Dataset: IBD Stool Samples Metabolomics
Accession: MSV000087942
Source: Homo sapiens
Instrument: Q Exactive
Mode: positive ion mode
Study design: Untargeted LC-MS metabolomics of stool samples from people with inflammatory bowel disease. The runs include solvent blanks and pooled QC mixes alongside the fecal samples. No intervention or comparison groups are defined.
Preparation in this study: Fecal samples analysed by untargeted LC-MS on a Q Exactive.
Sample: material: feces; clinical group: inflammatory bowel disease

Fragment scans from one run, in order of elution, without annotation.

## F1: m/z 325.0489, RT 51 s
[302.0325, 1.000] [155.9747, 0.208] [256.0273, 0.205] [284.0231, 0.198] [303.0356, 0.191] [201.9809, 0.151] [173.9852, 0.132] [172.0058, 0.123] [198.0226, 0.121] [212.0376, 0.119] [109.1014, 0.096] [199.9072, 0.074] [161.1231, 0.071] [231.1873, 0.070] [245.9824, 0.067] [106.0624, 0.065] [317.2696, 0.063]

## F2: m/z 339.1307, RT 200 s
[339.1309, 1.000] [323.1054, 0.689] [322.0981, 0.390] [294.1031, 0.318] [324.1082, 0.205] [307.1206, 0.097] [308.0817, 0.093] [293.1006, 0.087] [295.1058, 0.086] [292.0971, 0.049] [308.1237, 0.043] [306.1025, 0.035] [321.0958, 0.032] [306.1136, 0.028] [309.0833, 0.025] [304.0972, 0.021] [307.0811, 0.017] [305.1008, 0.017] [325.1095, 0.016]

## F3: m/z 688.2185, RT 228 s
[470.1598, 1.000] [471.1642, 0.286] [271.1443, 0.198] [336.1234, 0.195] [180.1028, 0.118] [455.1367, 0.107] [337.1263, 0.085] [688.2203, 0.066] [143.1299, 0.063] [191.8670, 0.060] [213.8856, 0.058] [176.0430, 0.054] [171.8591, 0.051] [83.9052, 0.047] [69.0685, 0.046]

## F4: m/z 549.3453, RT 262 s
[180.1023, 1.000] [257.1651, 0.318] [134.0968, 0.187] [181.1056, 0.121] [258.1686, 0.061] [336.1235, 0.045] [305.1870, 0.038] [120.0810, 0.021] [150.0918, 0.020]

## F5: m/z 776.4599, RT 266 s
[180.1023, 1.000] [359.1968, 0.228] [484.2813, 0.187] [181.1057, 0.103] [305.1855, 0.055] [485.2838, 0.046] [360.2002, 0.040] [303.1705, 0.035] [126.0918, 0.028] [299.1759, 0.023]

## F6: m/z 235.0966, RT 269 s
[190.0656, 1.000] [180.0812, 0.994] [207.0924, 0.692] [206.0844, 0.490] [153.0702, 0.396] [178.0781, 0.375] [192.0686, 0.225] [181.0845, 0.132] [235.0987, 0.120] [208.0957, 0.107] [191.0691, 0.104] [140.0500, 0.100] [205.0765, 0.092] [191.0740, 0.062] [163.0545, 0.060] [179.0814, 0.055] [154.0732, 0.051] [115.0545, 0.042] [167.0734, 0.040] [193.0894, 0.027] [179.0731, 0.026] [152.0621, 0.025]

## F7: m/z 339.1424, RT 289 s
[339.1432, 1.000] [307.1203, 0.225] [90.9767, 0.211] [177.0550, 0.208] [255.1023, 0.202] [282.2225, 0.193] [322.1065, 0.144] [306.1126, 0.115] [323.1115, 0.115] [147.0445, 0.113] [145.0289, 0.080] [305.1047, 0.077] [308.1235, 0.075] [130.8268, 0.074] [204.9572, 0.073] [171.9819, 0.070] [85.1195, 0.062]

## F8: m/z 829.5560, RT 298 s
[437.2642, 1.000] [438.2677, 0.272] [437.1950, 0.226] [415.2834, 0.063] [438.1987, 0.047] [401.3429, 0.034] [436.2520, 0.032] [438.3585, 0.032] [357.2795, 0.029] [437.2323, 0.023] [435.2510, 0.023] [416.2870, 0.023] [439.2703, 0.021]

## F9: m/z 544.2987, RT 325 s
[380.2025, 1.000] [338.1554, 0.349] [381.2059, 0.318] [499.2400, 0.175] [406.1818, 0.163] [320.1451, 0.132] [238.1027, 0.106] [339.1587, 0.088] [500.2427, 0.058] [407.1848, 0.051] [346.1243, 0.033] [280.1504, 0.028] [101.0600, 0.026] [120.0448, 0.025] [321.1476, 0.024] [306.1292, 0.024] [382.2092, 0.024] [55.0547, 0.023]

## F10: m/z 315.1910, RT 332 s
[315.1909, 1.000] [64.9778, 0.074] [91.8904, 0.073] [57.0704, 0.050] [80.9481, 0.041] [97.0649, 0.041] [90.9768, 0.041] [250.7760, 0.037] [179.0339, 0.036] [109.9674, 0.035] [281.1374, 0.032] [109.0654, 0.031] [64.0052, 0.028]

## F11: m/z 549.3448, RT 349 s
[257.1650, 1.000] [258.1688, 0.186] [180.1024, 0.143] [229.1699, 0.033] [142.9390, 0.022] [90.9768, 0.020] [181.1055, 0.020]

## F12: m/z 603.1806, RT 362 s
[467.2052, 1.000] [198.9653, 0.500] [355.0809, 0.377] [242.9553, 0.272] [468.2072, 0.258] [311.0904, 0.250] [62.9822, 0.073] [89.0599, 0.063] [324.1346, 0.058] [61.9422, 0.052] [128.9139, 0.049] [232.7638, 0.049] [51.9100, 0.036]

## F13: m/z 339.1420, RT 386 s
[339.1422, 1.000] [90.9768, 0.226] [307.1203, 0.203] [81.0701, 0.125] [308.1247, 0.123] [323.1118, 0.121] [185.8898, 0.093] [293.7296, 0.084] [184.8897, 0.076] [86.9511, 0.073] [126.8753, 0.072] [159.0041, 0.071] [131.1762, 0.069] [62.9870, 0.061] [62.0054, 0.054] [60.0348, 0.050]

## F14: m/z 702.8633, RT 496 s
[226.9516, 1.000] [158.9642, 0.551] [90.9767, 0.486] [362.9265, 0.111] [227.9551, 0.041] [430.9165, 0.023] [593.0000, 0.023] [294.9397, 0.022]
